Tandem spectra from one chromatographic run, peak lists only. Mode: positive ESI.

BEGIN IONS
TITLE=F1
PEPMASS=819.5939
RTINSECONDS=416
99.076 4
135.065 5
159.140 4
175.131 9
177.109 4
183.174 5
208.039 4
291.214 5
306.217 4
520.803 4
628.351 4
750.447 4
788.494 5
815.629 16
816.512 5
816.618 28
817.618 10
819.596 100
END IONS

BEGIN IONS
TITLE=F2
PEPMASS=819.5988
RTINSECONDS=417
102.091 7
145.092 9
166.130 6
175.132 6
224.167 6
262.190 7
380.779 8
385.347 8
409.786 10
621.431 9
764.888 6
794.008 7
815.612 41
816.560 6
816.613 19
816.735 8
818.029 10
819.590 100
END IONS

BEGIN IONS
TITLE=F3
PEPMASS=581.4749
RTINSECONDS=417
97.096 6
133.097 4
180.147 5
186.123 5
255.217 4
267.161 5
337.101 8
412.034 5
465.260 5
539.986 5
558.018 9
578.658 20
579.332 5
579.456 9
579.529 7
579.679 6
579.706 5
581.477 100
END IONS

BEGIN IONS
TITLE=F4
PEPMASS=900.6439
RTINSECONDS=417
166.109 40
175.130 47
206.145 42
293.210 48
331.228 45
340.228 39
407.330 42
505.327 53
506.343 49
563.372 64
679.474 49
680.468 61
737.499 35
770.443 35
853.552 40
853.680 41
864.020 36
900.650 100
END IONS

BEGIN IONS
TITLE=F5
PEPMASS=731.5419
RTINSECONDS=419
97.094 2
117.084 5
124.081 3
251.115 2
308.223 3
309.278 3
414.181 3
421.234 2
494.240 3
568.334 3
621.476 3
650.416 3
686.020 3
727.553 6
728.018 6
728.584 5
729.575 8
731.544 100
END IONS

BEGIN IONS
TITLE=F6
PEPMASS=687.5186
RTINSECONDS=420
101.089 3
108.082 4
175.132 3
312.214 3
365.130 3
383.385 3
447.299 2
513.259 3
569.320 8
625.381 11
626.391 4
683.541 4
684.546 7
684.589 3
685.436 9
685.506 3
685.551 6
687.517 100
END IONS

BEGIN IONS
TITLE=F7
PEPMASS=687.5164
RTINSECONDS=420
115.073 3
117.087 4
166.128 2
175.120 2
226.218 2
233.167 3
472.168 2
501.289 3
569.323 4
625.390 5
626.398 4
683.554 2
684.531 3
684.562 5
685.341 2
685.430 10
685.556 5
687.516 100
END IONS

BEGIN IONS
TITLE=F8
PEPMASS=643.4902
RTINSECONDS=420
165.017 3
215.042 5
227.185 6
255.240 4
259.123 4
326.205 5
331.251 3
344.887 5
356.153 4
376.301 3
408.247 4
422.227 4
531.224 3
601.320 6
640.543 4
640.669 3
641.577 4
643.494 100
END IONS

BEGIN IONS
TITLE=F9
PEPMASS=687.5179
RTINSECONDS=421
99.076 8
117.089 7
137.102 5
175.130 4
233.179 4
254.048 4
295.064 4
309.280 9
361.878 5
423.228 4
438.801 4
531.355 4
683.543 7
684.544 15
685.158 5
685.415 9
685.561 7
687.515 100
END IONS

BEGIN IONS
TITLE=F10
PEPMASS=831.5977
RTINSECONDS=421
132.069 9
217.182 13
235.973 9
247.829 11
262.179 12
274.182 9
313.261 9
333.300 10
391.379 13
397.375 9
400.272 9
457.213 9
501.339 10
652.595 10
827.582 9
828.645 16
828.691 18
831.595 100
END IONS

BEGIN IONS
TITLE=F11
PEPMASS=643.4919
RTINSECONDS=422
95.081 2
113.065 2
157.122 2
167.105 2
236.174 2
277.162 2
280.090 2
291.189 3
337.115 2
390.300 2
437.520 2
562.979 3
640.337 2
640.535 4
641.350 2
641.482 2
641.629 3
643.491 100
END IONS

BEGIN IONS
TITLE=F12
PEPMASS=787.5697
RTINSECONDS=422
81.021 5
101.090 10
108.080 8
117.088 11
137.103 18
157.121 7
179.179 6
185.114 5
186.119 6
195.795 5
244.165 8
291.213 8
445.233 9
544.399 6
783.626 7
784.638 7
785.642 6
787.564 100
END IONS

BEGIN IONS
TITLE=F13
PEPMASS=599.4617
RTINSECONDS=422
117.088 7
124.083 7
180.988 6
182.076 6
213.010 6
223.059 5
227.197 17
242.251 6
250.257 6
270.134 5
303.855 7
317.067 6
337.110 9
396.094 6
467.817 6
495.017 6
597.588 8
599.468 100
END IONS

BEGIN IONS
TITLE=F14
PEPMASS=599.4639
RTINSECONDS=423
101.096 3
151.106 4
158.124 4
178.105 3
193.127 5
197.008 6
199.122 4
227.198 14
255.241 4
261.107 4
355.282 7
371.068 4
407.203 4
555.988 4
565.399 6
597.424 6
597.502 4
599.467 100
END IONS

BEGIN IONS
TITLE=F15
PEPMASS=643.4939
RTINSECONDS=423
147.115 4
157.015 4
181.119 5
273.028 4
273.169 6
319.276 7
341.303 5
370.371 4
383.305 8
409.254 6
447.103 5
601.221 5
622.863 4
624.552 5
640.516 15
640.626 5
641.493 10
643.490 100
END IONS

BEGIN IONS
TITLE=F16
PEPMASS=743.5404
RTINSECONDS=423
99.078 13
101.093 6
108.081 16
115.068 6
117.088 17
137.103 10
175.133 9
232.847 6
233.176 8
291.215 6
349.258 8
397.399 5
447.291 6
525.082 5
551.236 6
562.072 5
741.597 10
743.539 100
END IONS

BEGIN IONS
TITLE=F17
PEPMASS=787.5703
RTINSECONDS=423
99.079 15
108.082 11
117.086 15
137.106 12
175.134 28
185.121 11
215.145 10
233.174 15
234.834 14
255.150 13
273.186 12
282.716 10
447.293 11
563.387 15
783.642 21
785.532 11
785.645 13
787.570 100
END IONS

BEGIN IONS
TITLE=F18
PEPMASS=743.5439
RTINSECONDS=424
99.077 6
101.095 9
108.079 9
115.071 13
116.076 4
117.087 25
137.105 12
166.125 5
175.130 16
217.112 4
233.175 25
266.190 4
291.216 14
367.272 5
434.280 5
740.594 6
741.604 5
743.542 100
END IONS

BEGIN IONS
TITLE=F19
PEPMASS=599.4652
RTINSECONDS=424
155.141 5
187.007 5
213.005 5
214.978 4
254.148 4
284.334 4
296.331 5
355.285 15
356.289 8
365.141 12
383.335 7
559.945 4
570.169 5
579.032 6
579.594 6
596.608 6
597.515 8
599.462 100
END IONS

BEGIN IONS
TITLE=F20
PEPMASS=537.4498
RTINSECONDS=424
178.089 4
192.123 5
231.145 4
241.073 4
282.276 24
283.752 5
285.818 5
318.794 5
360.183 5
365.161 6
381.802 15
426.796 9
471.792 16
489.803 26
491.807 6
507.816 6
535.321 5
537.452 100
END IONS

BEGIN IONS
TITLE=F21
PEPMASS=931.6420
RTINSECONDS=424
81.025 5
145.121 6
166.941 5
185.117 6
200.007 5
215.144 5
300.275 6
356.301 6
405.139 4
509.453 5
535.251 5
621.399 5
829.587 5
847.778 5
853.581 6
929.154 16
929.666 11
931.641 100
END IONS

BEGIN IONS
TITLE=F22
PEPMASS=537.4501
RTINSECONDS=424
127.110 3
281.291 8
282.278 12
285.050 5
299.305 5
307.802 4
314.819 4
363.800 9
381.810 11
415.808 5
426.795 11
453.784 6
489.805 27
490.823 5
491.812 4
503.391 4
507.820 8
537.451 100
END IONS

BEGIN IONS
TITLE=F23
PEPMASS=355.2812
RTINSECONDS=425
123.113 5
127.105 7
132.979 8
141.088 7
145.029 7
145.124 6
147.009 7
155.127 7
174.997 7
182.116 9
200.998 6
219.209 5
227.048 11
236.125 5
245.146 7
267.026 5
353.199 5
355.285 100
END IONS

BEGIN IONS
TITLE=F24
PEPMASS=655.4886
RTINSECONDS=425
155.141 5
157.108 5
159.001 5
162.979 4
181.086 5
309.105 5
337.104 92
338.107 88
339.109 35
355.286 5
424.235 5
573.380 5
589.974 5
652.524 6
653.527 6
653.783 6
653.925 5
655.489 100
END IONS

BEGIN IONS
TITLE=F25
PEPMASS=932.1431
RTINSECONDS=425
157.101 6
175.132 5
273.189 5
291.152 6
291.210 6
326.744 5
501.155 5
525.359 5
555.378 5
610.401 5
631.020 6
738.552 5
846.367 6
928.677 7
929.664 6
930.045 5
930.143 9
932.144 100
END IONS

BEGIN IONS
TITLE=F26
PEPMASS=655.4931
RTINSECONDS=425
95.079 4
101.094 5
186.984 4
212.148 4
217.181 3
221.218 4
297.274 3
311.146 4
337.104 69
338.106 100
339.112 22
349.141 3
411.368 6
622.040 5
653.498 5
653.535 5
653.909 4
655.492 91
END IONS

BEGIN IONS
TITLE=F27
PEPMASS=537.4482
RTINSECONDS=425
162.991 4
183.106 4
250.061 4
269.042 4
282.263 4
282.290 7
318.783 6
336.801 6
363.793 4
381.796 11
426.807 9
453.779 5
489.806 30
506.061 5
507.820 6
534.411 5
535.392 4
537.448 100
END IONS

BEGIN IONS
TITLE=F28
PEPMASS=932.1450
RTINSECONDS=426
99.073 6
175.130 7
191.118 4
215.173 5
274.189 4
302.703 6
381.420 5
383.309 5
621.414 6
679.455 7
738.521 8
795.533 4
845.564 5
924.770 4
929.164 5
929.679 11
930.630 10
932.142 100
END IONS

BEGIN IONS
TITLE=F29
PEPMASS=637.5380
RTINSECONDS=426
108.083 12
214.778 9
219.215 11
223.171 10
287.014 9
308.079 9
309.206 15
325.198 29
337.084 9
337.257 10
355.176 10
365.136 9
478.317 10
589.958 9
609.098 9
614.443 9
635.519 10
637.532 100
END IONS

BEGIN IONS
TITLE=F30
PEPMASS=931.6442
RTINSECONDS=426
101.092 5
175.133 7
259.108 4
264.050 4
291.231 4
302.207 5
331.224 4
339.220 4
409.277 5
572.408 4
682.144 4
907.980 4
922.174 4
927.939 4
928.152 5
929.143 13
929.671 16
931.649 100
END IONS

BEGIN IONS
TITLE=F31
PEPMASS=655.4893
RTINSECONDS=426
149.061 3
176.993 3
231.119 3
254.031 3
281.244 3
332.140 3
337.106 56
338.109 53
339.114 16
340.106 4
378.224 3
451.018 3
554.366 3
580.302 3
653.255 3
653.328 4
653.547 3
655.490 100
END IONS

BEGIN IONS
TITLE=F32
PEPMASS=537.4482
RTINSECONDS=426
277.195 4
282.282 14
283.282 5
284.292 4
319.185 4
336.794 8
354.818 6
363.794 7
381.795 15
426.806 6
463.987 4
471.803 7
489.804 29
490.806 5
507.802 6
535.271 6
535.504 7
537.448 100
END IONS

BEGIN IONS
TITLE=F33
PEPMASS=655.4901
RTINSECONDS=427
81.066 4
134.079 4
189.107 4
199.114 5
203.133 4
252.149 5
265.249 4
281.222 4
302.050 5
337.105 100
338.108 90
339.108 28
340.111 4
495.455 4
580.375 5
586.818 4
652.536 9
655.492 92
END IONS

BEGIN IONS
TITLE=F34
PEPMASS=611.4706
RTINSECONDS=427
108.083 7
166.124 6
174.070 6
175.132 7
213.120 7
215.148 7
217.104 9
217.130 6
427.292 6
464.968 6
544.961 7
561.218 7
567.297 6
608.411 10
609.420 12
609.660 6
609.918 9
611.467 100
END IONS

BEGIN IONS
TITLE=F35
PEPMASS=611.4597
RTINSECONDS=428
108.078 12
124.115 5
137.100 8
166.118 7
206.061 5
215.146 10
233.175 14
306.313 5
359.360 6
448.319 5
450.104 6
454.293 7
505.337 11
563.564 7
597.303 7
609.395 7
609.565 6
611.467 100
END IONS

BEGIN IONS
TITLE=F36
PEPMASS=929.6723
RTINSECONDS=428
159.136 41
177.107 38
182.029 39
233.173 49
235.167 59
315.284 46
331.721 41
448.149 40
456.329 39
505.340 57
557.348 38
579.133 55
622.416 100
795.524 55
796.548 71
849.065 41
853.585 97
929.672 45
END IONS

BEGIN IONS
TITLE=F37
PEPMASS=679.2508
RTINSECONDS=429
255.232 3
324.181 2
337.105 54
338.110 9
339.111 3
365.135 100
366.140 18
367.138 3
END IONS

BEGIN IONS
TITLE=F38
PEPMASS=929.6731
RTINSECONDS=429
99.077 55
135.978 84
137.108 71
157.103 86
157.123 78
187.130 55
234.186 64
250.201 74
273.186 60
319.029 55
341.300 64
390.264 64
503.318 59
621.416 78
679.474 57
737.505 62
795.556 100
850.577 57
END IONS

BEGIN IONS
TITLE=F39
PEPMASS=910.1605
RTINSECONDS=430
81.026 21
87.039 23
99.075 26
101.091 34
108.081 30
115.074 25
117.087 53
137.104 31
157.122 27
175.130 100
204.156 58
233.170 51
262.194 30
291.214 68
291.721 19
349.261 33
378.275 18
541.390 22
END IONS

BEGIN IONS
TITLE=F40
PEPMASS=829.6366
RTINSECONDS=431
125.066 4
133.989 5
143.105 4
167.145 6
207.146 5
311.885 5
397.386 9
398.379 9
398.794 5
415.257 8
429.183 5
459.036 5
521.425 6
773.266 5
795.600 6
826.685 6
827.918 5
829.637 100
END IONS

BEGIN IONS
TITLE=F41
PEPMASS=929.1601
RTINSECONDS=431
117.081 49
152.078 46
157.114 51
175.135 75
178.124 50
234.237 46
248.161 56
371.266 78
389.268 44
563.378 50
621.408 68
661.938 46
678.358 51
737.491 56
796.178 56
796.548 47
920.701 51
927.272 100
END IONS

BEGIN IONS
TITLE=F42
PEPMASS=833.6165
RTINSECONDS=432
101.094 7
108.070 5
137.108 5
137.969 4
171.123 5
313.278 5
337.109 5
349.257 5
377.321 4
432.288 4
467.316 5
525.333 5
829.568 17
829.635 72
830.078 7
830.641 73
831.652 22
833.611 100
END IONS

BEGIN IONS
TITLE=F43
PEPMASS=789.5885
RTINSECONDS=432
85.047 4
151.148 3
175.130 9
204.191 3
235.158 4
357.769 3
398.387 4
445.226 7
501.443 3
505.329 3
664.319 4
679.453 4
685.225 4
785.610 32
786.616 26
787.437 3
787.621 9
789.583 100
END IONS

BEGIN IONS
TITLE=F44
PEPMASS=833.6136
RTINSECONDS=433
127.112 7
155.073 6
184.050 7
215.127 7
254.066 7
276.081 6
317.865 6
398.388 8
415.255 9
509.465 6
603.539 7
691.343 7
795.553 8
829.515 8
829.638 83
830.642 67
831.641 15
833.610 100
END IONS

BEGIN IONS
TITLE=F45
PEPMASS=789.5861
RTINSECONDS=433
90.087 3
117.087 4
137.102 8
175.125 4
291.212 6
337.247 4
397.382 4
445.233 8
456.310 4
496.321 3
505.335 6
651.475 3
677.446 3
785.616 39
786.612 41
787.044 4
787.614 16
789.582 100
END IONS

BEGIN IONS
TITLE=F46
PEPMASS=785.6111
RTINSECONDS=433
87.036 5
117.089 7
175.128 9
186.123 6
204.153 8
224.170 6
233.177 5
281.866 5
291.213 6
337.262 6
397.386 6
445.236 5
716.956 5
737.999 5
783.529 6
783.560 7
783.870 11
785.608 100
END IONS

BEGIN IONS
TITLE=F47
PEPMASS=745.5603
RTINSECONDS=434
135.096 3
137.109 3
149.064 3
166.121 4
175.134 4
195.148 4
214.130 3
231.194 3
233.173 7
300.225 3
397.385 3
409.343 3
505.330 3
741.588 4
742.585 3
743.582 6
743.602 6
745.559 100
END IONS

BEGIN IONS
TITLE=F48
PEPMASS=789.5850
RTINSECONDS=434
137.103 7
166.127 6
206.153 4
217.172 8
233.172 12
251.044 4
398.281 7
410.265 4
619.353 4
621.416 6
732.980 5
764.232 4
773.861 7
785.613 64
786.525 6
786.610 58
787.623 24
789.589 100
END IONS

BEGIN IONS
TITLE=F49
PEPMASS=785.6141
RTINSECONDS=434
87.035 7
101.092 5
137.105 8
159.136 7
175.133 14
195.805 4
224.170 8
233.174 8
251.162 5
256.245 4
273.189 8
291.215 5
328.224 5
425.312 6
781.653 13
783.532 7
783.889 9
785.614 100
END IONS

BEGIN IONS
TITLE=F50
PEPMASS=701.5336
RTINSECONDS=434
101.064 3
117.088 9
137.104 4
159.136 4
163.079 4
175.133 9
198.015 4
255.149 4
255.243 4
262.199 8
292.232 4
337.107 4
365.139 13
399.143 4
699.539 4
699.572 5
699.613 4
701.535 100
END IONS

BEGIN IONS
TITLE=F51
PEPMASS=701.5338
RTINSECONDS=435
108.081 12
115.067 3
117.087 4
133.087 3
146.106 2
149.057 2
157.122 2
175.133 4
292.219 3
309.279 4
349.258 3
365.135 5
371.100 3
427.181 2
546.854 2
698.557 3
699.579 5
701.532 100
END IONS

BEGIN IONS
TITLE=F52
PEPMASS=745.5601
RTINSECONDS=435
101.089 3
108.078 2
117.083 3
137.104 4
138.114 2
163.070 3
175.131 6
210.116 2
231.168 3
301.197 4
305.217 2
406.101 3
411.116 2
621.433 2
741.587 6
742.589 7
743.606 5
745.559 100
END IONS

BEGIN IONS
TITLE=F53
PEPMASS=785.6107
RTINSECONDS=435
101.088 6
108.081 9
115.069 7
117.089 11
118.086 6
137.102 7
151.097 5
175.132 10
255.231 8
397.390 7
398.388 6
781.670 7
782.897 6
783.014 5
783.198 9
783.547 13
783.868 13
785.616 100
END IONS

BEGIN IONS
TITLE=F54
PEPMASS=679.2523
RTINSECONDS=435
337.104 43
338.107 8
365.136 100
366.143 18
397.385 2
END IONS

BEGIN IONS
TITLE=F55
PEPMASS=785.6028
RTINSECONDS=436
87.036 8
108.082 10
115.070 5
117.089 8
157.119 6
159.133 8
175.131 5
215.147 5
233.171 5
360.139 5
505.346 5
621.419 7
712.473 5
781.660 7
783.183 4
783.537 18
783.869 14
785.612 100
END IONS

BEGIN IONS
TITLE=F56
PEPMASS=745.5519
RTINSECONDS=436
108.082 6
117.048 5
117.088 9
166.121 6
177.108 6
233.184 9
234.180 7
238.962 5
244.166 5
355.870 6
369.343 5
397.380 7
643.441 5
741.589 33
742.483 12
742.591 44
743.612 16
745.560 100
END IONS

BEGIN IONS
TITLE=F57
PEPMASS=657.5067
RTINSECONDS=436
105.057 3
158.122 4
169.094 5
245.174 4
251.103 3
253.102 4
338.087 4
340.140 5
554.385 4
573.152 4
574.027 3
577.021 4
654.516 4
654.566 4
655.320 4
655.369 4
655.540 6
657.506 100
END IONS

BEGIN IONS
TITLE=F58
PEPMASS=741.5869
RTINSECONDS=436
87.039 6
117.088 10
166.121 5
177.145 5
203.091 5
231.217 6
281.105 7
338.110 6
397.388 6
398.392 6
425.236 6
433.304 10
434.295 10
505.125 5
559.119 5
660.975 6
739.601 8
741.584 100
END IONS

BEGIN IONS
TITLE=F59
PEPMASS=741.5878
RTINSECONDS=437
99.076 7
215.168 6
233.166 6
238.151 6
255.231 5
327.941 4
345.135 5
397.386 14
409.167 6
411.360 4
434.287 8
436.668 5
438.809 4
551.495 6
655.996 4
737.647 5
739.604 7
741.588 100
END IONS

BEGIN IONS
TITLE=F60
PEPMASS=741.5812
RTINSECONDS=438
117.087 11
118.088 6
166.123 4
233.174 3
255.219 4
368.174 4
430.975 4
433.300 8
434.309 6
552.677 4
671.950 4
679.642 3
700.995 4
720.733 3
738.586 4
739.472 4
739.612 4
741.588 100
END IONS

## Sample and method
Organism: Homo sapiens
Mass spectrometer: maXis
Study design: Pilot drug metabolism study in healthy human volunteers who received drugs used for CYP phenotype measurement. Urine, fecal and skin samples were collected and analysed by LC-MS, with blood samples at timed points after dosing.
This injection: clinical group: healthy; material: skin
Study: DrugMetabolism
